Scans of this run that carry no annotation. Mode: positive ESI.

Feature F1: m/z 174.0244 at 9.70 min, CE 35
       m/z  Intensity
=====================
  114.1119          8
  128.0295         25
  132.0098          8
  132.8912         11
  144.1282         21
  145.1316          9
  146.1008          8
  153.0737        100
  155.8894         10
  162.0237         33
  165.1026          6
  170.8209          9

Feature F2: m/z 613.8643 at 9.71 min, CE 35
       m/z  Intensity
=====================
  214.9026          9
  498.1933          3
  556.8724          6
  567.8953        100
  584.4554         15
  585.3858         34
  602.9697          3

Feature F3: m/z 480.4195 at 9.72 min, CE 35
       m/z  Intensity
=====================
  344.7495         38
  366.0254         53
  367.1967         80
  405.6869         45
  406.9755         92
  424.9100         36
  433.8808         78
  435.2100         85
  439.2204         48
  450.7662         56
  452.2496         37
  453.0377        100
  459.8976         38
  467.4009         77

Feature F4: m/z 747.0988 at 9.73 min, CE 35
       m/z  Intensity
=====================
  462.1598          5
  616.7007          9
  632.6177         23
  633.9981         13
  656.8640          8
  672.5000         10
  673.6657         10
  680.8315          7
  684.7288         11
  700.8001        100
  718.1597         14
  718.9170          8
  723.7288         17
  728.6950         20

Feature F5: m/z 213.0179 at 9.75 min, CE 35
       m/z  Intensity
=====================
  127.0170          7
  148.8785         60
  151.1316          9
  154.9267          7
  167.0004         89
  169.0113         45
  169.9474          5
  172.0059         20
  182.9725         49
  184.9825         24
  186.0288          6
  192.0820         12
  195.0809        100
  200.9594         18

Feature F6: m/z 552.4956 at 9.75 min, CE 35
       m/z  Intensity
=====================
  423.0690          3
  438.3639         11
  439.0231         11
  479.0621          5
  496.8321          4
  507.0117        100
  524.0635          3
  524.8762         30
  528.9471          4
  542.8730          4

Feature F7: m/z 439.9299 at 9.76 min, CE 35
       m/z  Intensity
=====================
  239.8623         34
  309.9209         24
  323.1353         18
  324.7272         63
  326.0322        100
  326.9987         26
  343.2649         17
  343.9240         22
  365.9928         21
  380.8868         17
  393.4243         24
  394.1451         46
  398.9706         38
  406.3798         23

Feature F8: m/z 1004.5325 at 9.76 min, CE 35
       m/z  Intensity
=====================
  556.2918         25
  874.8599        100
  888.8104         39
  889.7758         27

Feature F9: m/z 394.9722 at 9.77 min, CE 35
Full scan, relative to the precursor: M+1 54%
       m/z  Intensity
=====================
  238.9818         24
  250.3125         31
  281.3313         55
  296.9767         42
  298.9275         21
  320.7440         53
  339.1685         25
  349.0751         48
  350.7434        100
  351.3736         68
  354.9880         21
  368.1936         34
  377.1400         17
  385.0152         31

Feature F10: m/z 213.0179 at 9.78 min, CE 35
       m/z  Intensity
=====================
   97.9845          9
   98.9044          9
  124.9958          9
  148.9259         50
  154.9141         23
  167.0366        100
  169.0227         51
  169.9346         17
  172.2237          9
  182.9159         71
  184.8638         38
  192.1104         25
  194.9748         88
  200.8384          8

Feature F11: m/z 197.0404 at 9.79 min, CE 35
       m/z  Intensity
=====================
   84.9258         32
  105.0325          3
  123.0416          6
  126.8918          4
  150.9521         15
  152.8466        100
  155.0612         17
  155.9331         12
  166.9107          7
  169.0447         30
  175.7857         11
  179.1710         34
  185.0774         36
  186.1703         18

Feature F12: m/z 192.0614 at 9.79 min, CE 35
       m/z  Intensity
=====================
  109.0580          9
  119.1117         10
  131.8504         10
  134.9021         12
  146.0582         11
  151.0336         81
  156.1084          7
  164.0677         38
  167.8323          6
  170.8807        100
  172.8057         18
  174.0282         42
  177.0984         13
  179.9324         13

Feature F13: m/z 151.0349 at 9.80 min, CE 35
       m/z  Intensity
=====================
  109.9361        100
  127.8679          4

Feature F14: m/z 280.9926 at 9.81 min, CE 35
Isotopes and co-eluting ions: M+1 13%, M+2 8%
       m/z  Intensity
=====================
  128.0052          6
  152.9140          6
  165.1384          8
  224.1783         12
  235.0293         27
  236.2486          5
  237.0463         18
  239.8284        100
  245.2458         13
  252.9030         35
  253.9426          3
  257.9738         21
  263.2274         29
  265.0851         38

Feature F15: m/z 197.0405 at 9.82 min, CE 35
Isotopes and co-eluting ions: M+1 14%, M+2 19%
       m/z  Intensity
=====================
   84.8836         23
  105.0092          9
  109.1405         11
  127.0354          7
  150.9615         74
  152.9923        100
  155.0012         15
  155.9552         36
  168.9431         65
  170.9425          7
  176.1775         83
  177.1411         20
  178.9993         13
  184.8552         19

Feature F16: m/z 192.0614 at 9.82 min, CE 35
       m/z  Intensity
=====================
  111.9217          6
  118.9968         10
  122.0104          5
  131.9106         11
  132.8862          8
  146.0548         11
  149.8368         25
  150.9323        100
  156.1356         42
  163.1263         32
  163.9852         13
  168.0982          8
  173.9555         13
  180.0517          9

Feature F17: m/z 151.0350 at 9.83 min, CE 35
       m/z  Intensity
=====================
  109.9002        100
  127.7692          4

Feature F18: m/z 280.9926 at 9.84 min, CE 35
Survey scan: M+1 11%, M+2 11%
       m/z  Intensity
=====================
  193.1203         25
  209.2076         12
  223.9706         31
  235.1275         81
  236.0677         15
  237.0509         49
  237.8829         16
  239.8885        100
  253.0096         51
  256.7894         14
  262.2474         12
  263.1530         52
  265.0587         91
  271.0328         25

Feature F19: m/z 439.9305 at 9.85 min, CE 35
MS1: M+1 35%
       m/z  Intensity
=====================
  199.0833         19
  323.3084         23
  325.0060         84
  326.0212        100
  327.0327         26
  343.7010         19
  365.8929         20
  393.3919         22
  394.0545         39
  395.2991         36
  398.7870         25
  411.9904         33
  422.0422         25
  427.8468         39

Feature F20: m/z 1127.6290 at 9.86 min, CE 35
       m/z  Intensity
=====================
  769.8703         90
  898.5465        100
  899.3356         55
  996.9802         99
  997.7842         70
 1013.7573         63

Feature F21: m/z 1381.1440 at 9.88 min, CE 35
       m/z  Intensity
=====================
  655.7675        100
 1292.6389         40

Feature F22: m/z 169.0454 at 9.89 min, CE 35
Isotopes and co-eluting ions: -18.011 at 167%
       m/z  Intensity
=====================
  127.9212        100
  145.8905          7

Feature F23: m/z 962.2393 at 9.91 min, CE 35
       m/z  Intensity
=====================
  702.8146         16
  717.4129          4
  718.7859         11
  734.6644         21
  832.5944         29
  848.6438        100

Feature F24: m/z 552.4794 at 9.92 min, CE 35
       m/z  Intensity
=====================
  438.2838         10
  439.1238         23
  506.2464          6
  507.0415        100
  524.3206         13
  524.9922         26

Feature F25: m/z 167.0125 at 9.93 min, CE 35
       m/z  Intensity
=====================
  121.1260         76
  123.0775         57
  138.8701        100
  148.9251         76

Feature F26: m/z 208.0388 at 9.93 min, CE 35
       m/z  Intensity
=====================
  161.9841         10
  164.0204         17
  167.0667        100
  176.9013          3
  178.0169          3
  178.8323          4
  179.9783          5
  184.9505         13
  187.1620         21
  190.0549         12
  195.7808          7
  199.0632         10

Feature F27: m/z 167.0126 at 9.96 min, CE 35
       m/z  Intensity
=====================
  125.9079        100

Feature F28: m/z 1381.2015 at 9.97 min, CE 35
       m/z  Intensity
=====================
 1070.1135        100

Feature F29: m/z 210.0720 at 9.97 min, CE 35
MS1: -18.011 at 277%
       m/z  Intensity
=====================
  119.8932          6
  123.8650          7
  133.8768          8
  150.8183          5
  163.9185         42
  165.9726         17
  169.0278        100
  181.1272         12
  182.0784         16
  186.9594         42
  188.1823          6
  189.1645         68
  191.9043         27
  204.0328         15

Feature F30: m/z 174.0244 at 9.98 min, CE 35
       m/z  Intensity
=====================
   97.1073          4
  127.8711          9
  129.9626          4
  131.1397         11
  132.8815         11
  143.9709         12
  152.9407        100
  153.9182          7
  156.1031          5
  162.0836         23
  166.8725          5
  171.0016         17

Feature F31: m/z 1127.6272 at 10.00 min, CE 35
       m/z  Intensity
=====================
  572.9802         47
 1013.5059        100

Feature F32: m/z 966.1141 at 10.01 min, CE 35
       m/z  Intensity
=====================
  605.7725         45
  655.0539         25
  722.7515         24
  770.7391         18
  774.1122         28
  837.0750         16
  849.5207         21
  851.7532         29
  852.7152        100
  918.4224         17

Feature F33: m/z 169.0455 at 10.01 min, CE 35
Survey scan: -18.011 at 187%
       m/z  Intensity
=====================
  127.8903        100
  145.8451          5

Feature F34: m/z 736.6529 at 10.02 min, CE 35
       m/z  Intensity
=====================
  338.0855         10
  489.0468         22
  513.1506         12
  555.8864         14
  588.9863         29
  604.4899         27
  606.1509        100
  606.8893         76
  621.0115         15
  622.0850         28
  622.9622         85
  670.8043         23
  671.8199         16
  689.8477         11

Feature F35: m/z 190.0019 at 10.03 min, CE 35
       m/z  Intensity
=====================
  129.0054         40
  129.9818        100
  130.9571         19
  133.0831         63
  143.0368         47
  144.0347         46
  147.1411         62
  148.1475         67
  149.0399         40
  160.9005         26
  161.9961         21
  169.0040         77
  171.0058         36
  172.1229         54

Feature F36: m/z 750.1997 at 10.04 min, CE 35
       m/z  Intensity
=====================
  300.9244         17
  501.8112         21
  586.4724         15
  588.9951         42
  590.1542         22
  620.9702         67
  635.6462         13
  636.8703        100
  672.0184         17
  676.7596         13
  703.6196         21
  720.6194         14
  726.7432         45
  731.7078         16

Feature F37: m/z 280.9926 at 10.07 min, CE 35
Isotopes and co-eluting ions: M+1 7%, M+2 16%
       m/z  Intensity
=====================
  180.1732          9
  237.0965         20
  239.1132          5
  241.9275        100
  247.1851          7
  255.0051          7
  265.0021         13

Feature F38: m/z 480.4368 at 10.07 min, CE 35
       m/z  Intensity
=====================
  257.9152         52
  346.1868         54
  348.7007         38
  349.9432        100
  350.7782         38
  367.1513         34
  400.9150         38
  406.9200         69
  433.8763         49
  434.5078         91
  442.9374         99
  458.8758         60
  460.7624         84
  468.2997         49

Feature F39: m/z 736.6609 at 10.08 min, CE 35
       m/z  Intensity
=====================
  572.9642         22
  588.8017         12
  591.2067         14
  605.6761         45
  606.9677         79
  621.8430         65
  622.7526        100
  655.9714         18
  670.7974         28
  671.4254         23
  695.0949         18
  706.8120         29
  713.4001         15
  726.7343         22

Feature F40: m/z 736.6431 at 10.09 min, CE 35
       m/z  Intensity
=====================
  354.8672         15
  542.1951         20
  558.0540         21
  604.7145         18
  605.8249         40
  607.0129         82
  621.1959         14
  621.8825         30
  622.8010        100
  645.6855         14
  654.2083         26
  656.0489         19
  672.6075         16
  690.7610         38

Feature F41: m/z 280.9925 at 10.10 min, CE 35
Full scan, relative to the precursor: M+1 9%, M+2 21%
       m/z  Intensity
=====================
  180.1225          4
  236.1644          7
  237.0358         13
  238.9726          9
  242.0148        100
  247.2941          4
  254.9327          3
  259.7840         13
  265.1943         12

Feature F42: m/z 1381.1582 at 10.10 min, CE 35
       m/z  Intensity
=====================
 1303.1411        100

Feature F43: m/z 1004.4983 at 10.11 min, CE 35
       m/z  Intensity
=====================
  572.8179         31
  574.6458         21
  638.9962         20
  656.8929         57
  816.7271         69
  890.6395        100

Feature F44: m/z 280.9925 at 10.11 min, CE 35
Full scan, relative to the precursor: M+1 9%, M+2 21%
       m/z  Intensity
=====================
   94.9916          3
  180.2101         10
  237.0190         18
  240.8304          4
  242.0046        100
  247.3109          5
  259.7874         11

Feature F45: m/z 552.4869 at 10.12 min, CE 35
       m/z  Intensity
=====================
  423.3354         12
  436.9873         13
  438.7649         35
  458.9047         19
  478.0580          8
  492.8923         10
  503.2949          9
  505.9091         17
  506.9354        100
  510.5975         10
  522.3309         16
  524.8121         56
  528.5915         28
  529.5161         16

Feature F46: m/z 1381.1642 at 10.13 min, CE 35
       m/z  Intensity
=====================
 1324.2615        100

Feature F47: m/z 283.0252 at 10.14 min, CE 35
       m/z  Intensity
=====================
   95.0241          5
  109.0472          4
  180.0670          4
  237.1071         10
  239.0538          3
  241.1013          5
  242.0345        100
  247.2681          3
  255.0037          3
  259.1791          6
  259.9000         11
  265.1797         16

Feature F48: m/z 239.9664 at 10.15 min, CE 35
       m/z  Intensity
=====================
  198.8772        100
  216.8862          9

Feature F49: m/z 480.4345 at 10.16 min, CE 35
       m/z  Intensity
=====================
  257.8341         23
  329.8505         35
  330.8903         29
  348.8260         27
  350.8185         38
  365.9147         76
  367.2187        100
  434.0982         73
  435.1452         32
  436.6894         51
  438.9351         60
  457.0851         34
  459.9597         24
  461.8661         27

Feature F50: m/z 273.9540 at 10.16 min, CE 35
       m/z  Intensity
=====================
  214.9118        100
  227.9348         21
  229.0240          3
  231.2592          5
  232.0520         10
  232.8663         48
  245.1606          5
  246.1754          7
  255.1636          4
  256.2079          5

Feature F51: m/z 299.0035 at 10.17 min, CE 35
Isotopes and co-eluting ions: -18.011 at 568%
       m/z  Intensity
=====================
  182.8709          6
  184.1297          3
  184.9597         11
  239.0945        100
  240.0755         14
  253.1540          8
  254.9936          5
  257.2617          4
  257.8700         36

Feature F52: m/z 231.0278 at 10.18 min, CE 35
       m/z  Intensity
=====================
  110.9582         18
  129.0156         25
  147.0260          7
  155.0004          5
  156.8709         11
  171.0560         15
  175.0492          7
  182.9313          7
  185.0536         83
  186.8439        100
  189.1850          4
  189.9924          6
  202.9019         57
  213.0748         20

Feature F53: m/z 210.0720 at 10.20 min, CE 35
       m/z  Intensity
=====================
  150.1933         12
  151.1119         11
  163.9780         41
  166.0624         13
  166.9783         10
  168.1582         37
  169.0344        100
  175.1078          9
  178.0846          9
  186.8349         10
  189.1991         49
  192.0653         36
  195.0463         36
  197.8927         14

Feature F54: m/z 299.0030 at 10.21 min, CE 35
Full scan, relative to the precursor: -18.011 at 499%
       m/z  Intensity
=====================
  182.8014          7
  184.9481          5
  239.0950        100
  240.1120         16
  253.0194          5
  257.8073         93
  275.3097          3

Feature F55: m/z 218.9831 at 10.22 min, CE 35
       m/z  Intensity
=====================
  159.0039          5
  173.0901        100
  174.8990         15
  177.9506          7
  190.8317         19
  197.8749          3
  200.9456         65
  202.1101          8

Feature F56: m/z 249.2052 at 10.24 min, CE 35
       m/z  Intensity
=====================
  114.8838         32
  116.9303         13
  172.9456        100
  175.1293          7
  189.0431         19
  190.8792          5
  193.1712          5
  202.9643         37
  207.0246          6
  208.0530          6
  218.9934          5
  221.0352          7
  227.9326          6
  230.9850         20

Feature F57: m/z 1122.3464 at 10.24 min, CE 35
       m/z  Intensity
=====================
  453.9293         18
  723.5586         10
  746.1350          8
  757.7850          6
  778.1266         45
  877.9790         20
  879.1003         46
  890.0192         43
  891.0897         14
  989.9915        100
  991.0168         79
 1102.0197         11

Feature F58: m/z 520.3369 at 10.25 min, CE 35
       m/z  Intensity
=====================
  267.2239         19
  268.0072         38
  391.3816         13
  392.1786         12
  405.9554         28
  409.0126         12
  460.9296         61
  465.9625         17
  473.7856         42
  477.7515         16
  490.8413         28
  492.4993        100
  501.8928         29
  506.3538          9

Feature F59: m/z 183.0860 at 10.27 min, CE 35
       m/z  Intensity
=====================
  138.9482          6
  141.8584        100
  146.9294         14
  165.0170         23

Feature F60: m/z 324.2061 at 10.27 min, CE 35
       m/z  Intensity
=====================
  268.1537        100

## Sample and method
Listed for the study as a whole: Petroselinum crispum, blank sample
Instrument: LTQ-FT (Thermo Fisher Scientific)
Run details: organism: Petroselinum crispum; tissue: shoot; treatment: greenhouse grown; cultivar: Paramount
Dataset: LC-MS analysis of parsley
Repository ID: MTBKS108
